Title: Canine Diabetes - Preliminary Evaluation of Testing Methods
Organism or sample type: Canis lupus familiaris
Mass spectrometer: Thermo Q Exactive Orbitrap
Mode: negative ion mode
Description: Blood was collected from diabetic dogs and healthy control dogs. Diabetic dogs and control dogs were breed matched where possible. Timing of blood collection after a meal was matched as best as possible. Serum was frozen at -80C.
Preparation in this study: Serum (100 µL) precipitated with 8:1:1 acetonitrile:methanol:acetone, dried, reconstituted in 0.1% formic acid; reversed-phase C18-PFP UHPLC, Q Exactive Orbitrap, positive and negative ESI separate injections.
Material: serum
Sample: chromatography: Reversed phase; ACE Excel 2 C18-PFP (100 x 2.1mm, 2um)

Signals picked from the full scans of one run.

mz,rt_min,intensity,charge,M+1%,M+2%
277.2171,15.46,1.1e5,1,25,-
425.1478,15.46,8.4e4,1,14,37
99.9254,15.47,3.3e5,-,-,-
99.9253,15.52,3.3e5,-,-,-
92.0066,15.53,1.7e5,-,-,-
116.7959,15.53,8.3e4,-,-,-
171.0675,15.56,8.7e4,1,9,-
99.9254,15.56,3.3e5,-,-,-
130.0410,15.56,3.2e5,1,6,-
157.0518,15.56,1.8e5,1,6,-
132.0566,15.56,1.5e5,-,-,-
148.0517,15.56,1.4e5,-,-,-
159.0676,15.56,9.3e4,-,-,-
123.0563,15.56,8.6e4,-,-,-
108.0202,15.56,8.6e4,-,-,-
186.0785,15.56,7.3e4,-,-,-
147.0674,15.56,7.2e4,-,-,-
214.8593,15.57,1.4e5,-,-,-
217.8537,15.57,3.0e5,-,-,-
118.0409,15.59,1.5e5,-,-,-
112.9986,15.60,9.8e4,-,-,-
90.0093,15.60,7.2e4,-,-,-
99.9254,15.61,3.4e5,-,-,-
116.9635,15.62,1.4e5,-,-,-
117.0601,15.63,7.2e4,-,-,-
90.0094,15.65,1.1e5,-,-,-
99.9254,15.66,3.2e5,-,-,-
581.1403,15.66,9.2e4,-,-,-
145.0518,15.67,3.6e5,1,9,-
107.0441,15.67,2.3e5,-,-,-
205.9662,15.67,2.2e5,-,-,-
122.0360,15.67,2.1e5,-,-,-
163.0624,15.67,2.1e5,-,-,-
133.0520,15.67,1.7e5,-,-,-
124.0516,15.67,1.7e5,-,-,-
132.0566,15.67,1.5e5,-,-,-
121.0520,15.67,1.4e5,-,-,-
148.0517,15.67,1.2e5,-,-,-
159.0675,15.67,1.1e5,-,-,-
149.0466,15.67,1.0e5,-,-,-
104.0252,15.67,9.2e4,-,-,-
147.0674,15.67,7.7e4,-,-,-
138.0671,15.67,7.5e4,-,-,-
134.0725,15.67,7.3e4,-,-,-
240.0595,15.67,1.1e5,-,-,-
112.9986,15.67,9.8e4,-,-,-
241.0560,15.67,7.3e4,-,-,-
313.0784,15.67,3.3e5,1,27,-
223.0279,15.67,8.6e4,-,-,-
99.9253,15.73,3.6e5,-,-,-
163.0625,15.74,1.7e5,-,-,-
132.0566,15.74,1.3e5,-,-,-
157.0518,15.74,1.2e5,-,-,-
117.0607,15.74,1.0e5,-,-,-
148.0516,15.74,9.2e4,-,-,-
171.0674,15.74,7.7e4,-,-,-
108.0202,15.74,7.7e4,-,-,-
194.9735,15.77,7.2e4,-,-,-
90.0093,15.77,7.7e4,-,-,-
99.9253,15.78,3.3e5,-,-,-
117.0601,15.80,9.2e4,-,-,-
824.5443,15.80,7.6e4,-,-,-
112.9987,15.80,1.0e5,-,-,-
116.7955,15.80,7.9e4,-,-,-
91.0297,15.81,9.2e4,-,-,-
92.0250,15.83,4.2e5,-,-,-
90.0094,15.83,1.1e5,-,-,-
104.0252,15.83,9.7e4,-,-,-
116.9636,15.85,1.3e5,-,-,-
220.8489,15.87,1.5e5,-,-,-
148.0516,15.87,9.6e4,-,-,-
90.0094,15.87,9.2e4,-,-,-
104.0251,15.87,8.8e4,-,-,-
256.8462,15.88,4.4e5,-,-,-
137.8918,15.88,2.0e5,-,-,-
99.9253,15.89,3.4e5,-,-,-
93.0073,15.89,7.3e4,-,-,-
116.7949,15.91,9.0e4,-,-,-
117.0600,15.91,8.8e4,-,-,-
123.9019,15.92,1.7e5,-,-,-
116.7979,15.92,7.9e4,-,-,-
90.0093,15.92,7.7e4,-,-,-
253.2170,15.93,8.7e4,-,-,-
401.1475,15.93,1.7e5,1,18,38
353.1422,15.93,1.4e5,1,27,-
132.9002,15.95,2.7e5,-,-,-
203.9392,15.97,1.8e5,-,-,-
116.7946,15.97,8.6e4,-,-,-
117.0608,15.97,1.2e5,1,9,-
451.1633,15.97,7.6e4,1,16,50
90.0093,15.98,1.0e5,-,-,-
371.2199,15.98,1.0e5,1,24,-
403.1592,15.98,1.0e5,1,31,-
116.7983,15.98,7.4e4,-,-,-
99.9253,15.99,3.4e5,-,-,-
112.9987,16.00,9.8e4,-,-,-
90.0093,16.01,9.9e4,-,-,-
117.0594,16.01,8.1e4,-,-,-
116.8935,16.05,1.4e5,-,-,-
92.0250,16.07,3.4e5,-,-,-
174.8635,16.07,1.2e5,-,-,-
218.8532,16.07,4.3e5,-,-,-
286.8409,16.07,9.1e4,-,-,-
99.9253,16.11,3.1e5,-,-,-
92.0250,16.11,3.9e5,-,-,-
91.0297,16.11,1.3e5,-,-,-
329.2486,16.12,2.0e5,1,23,-
90.0093,16.12,1.2e5,-,-,-
104.0251,16.12,7.6e4,-,-,-
150.9164,16.12,7.2e4,-,-,-
132.0566,16.14,1.4e5,-,-,-
205.9370,16.14,1.2e5,-,-,-
148.0517,16.14,9.6e4,-,-,-
116.7957,16.14,7.7e4,-,-,-
147.0674,16.14,7.7e4,-,-,-
257.8454,16.15,1.0e5,-,-,-
99.9253,16.17,3.1e5,-,-,-
117.0602,16.17,1.0e5,-,-,-
116.7981,16.18,8.3e4,-,-,-
148.0516,16.18,1.1e5,-,-,-
159.0675,16.18,8.0e4,-,-,-
147.0674,16.18,7.4e4,-,-,-
149.0466,16.19,7.3e4,-,-,-
252.9032,16.21,1.0e5,-,-,-
185.9159,16.21,1.0e5,-,-,-
113.9265,16.21,9.3e4,-,-,-
99.9253,16.22,4.1e5,-,-,-
427.1633,16.22,3.7e5,1,28,43
146.9659,16.22,8.7e4,-,-,-
137.9864,16.22,7.7e4,-,-,-
162.9310,16.22,3.9e5,-,-,-
118.9235,16.22,3.7e5,-,-,-
102.9319,16.22,3.4e5,1,3,-
347.2202,16.22,2.3e5,1,26,-
161.9352,16.22,2.2e5,-,-,-
140.9861,16.22,2.0e5,-,-,-
661.3982,16.22,1.6e5,1,41,50
377.1633,16.22,1.1e5,-,-,-
119.9241,16.22,9.9e4,-,-,-
142.9290,16.22,5.0e5,-,-,-
325.2381,16.22,2.4e5,1,21,-
398.1319,16.22,1.9e5,1,27,34
159.9391,16.23,2.4e5,-,-,-
163.0625,16.23,2.0e5,-,-,-
125.9000,16.23,1.2e5,-,-,-
171.0675,16.23,1.0e5,-,-,-
159.0674,16.23,8.9e4,-,-,-
148.0516,16.23,8.6e4,-,-,-
135.8947,16.23,5.7e5,-,-,-
118.9326,16.23,4.3e5,-,-,-
98.9389,16.23,3.6e5,-,-,-
194.9057,16.23,2.5e5,-,-,-
533.1814,16.24,7.6e4,-,-,-
148.0517,16.28,9.6e4,-,-,-
92.0250,16.29,3.6e5,-,-,-
205.9662,16.29,9.6e4,-,-,-
117.0596,16.29,8.2e4,-,-,-
90.0094,16.29,7.9e4,-,-,-
99.9254,16.29,3.1e5,-,-,-
116.7958,16.29,8.8e4,-,-,-
606.4092,16.31,2.0e5,1,26,4
383.1894,16.31,1.2e5,-,-,-
605.4056,16.32,5.1e5,-,-,-
92.0250,16.34,3.4e5,-,-,-
431.1947,16.35,1.0e5,-,-,-
92.0250,16.37,3.9e5,1,6,-
90.0094,16.37,7.8e4,-,-,-
117.0606,16.37,9.1e4,-,-,-
112.9986,16.40,9.7e4,-,-,-
116.9620,16.42,1.5e5,-,-,-
879.5952,16.42,1.3e5,-,-,-
203.9393,16.44,1.7e5,-,-,-
91.0297,16.44,1.4e5,-,-,-
123.0564,16.44,7.6e4,-,-,-
131.0363,16.45,2.5e5,-,-,-
124.0516,16.45,1.0e5,-,-,-
148.0517,16.45,8.3e4,-,-,-
136.0515,16.46,1.4e5,-,-,-
90.0093,16.46,1.2e5,-,-,-
104.0251,16.46,8.1e4,-,-,-
99.9254,16.47,3.0e5,-,-,-
112.9987,16.48,8.7e4,-,-,-
878.5920,16.48,2.2e5,-,-,-
116.9620,16.48,1.4e5,-,-,-
116.8946,16.50,1.4e5,-,-,-
286.8409,16.50,8.9e4,1,11,-
205.9371,16.53,1.3e5,-,-,-
107.0250,16.53,7.1e4,-,-,-
926.5215,16.53,2.0e5,-,-,-
90.0093,16.56,8.2e4,-,-,-
856.5988,16.57,3.1e5,-,-,-
117.0607,16.57,9.0e4,-,-,-
173.9260,16.57,2.1e5,-,-,-
116.7950,16.58,7.8e4,-,-,-
92.0250,16.60,3.7e5,-,-,-
766.5390,16.60,7.5e4,-,-,-
99.9254,16.61,2.9e5,-,-,-
104.9287,16.63,1.1e5,-,-,-
99.9253,16.66,3.0e5,-,-,-
850.5604,16.66,2.3e5,1,56,-
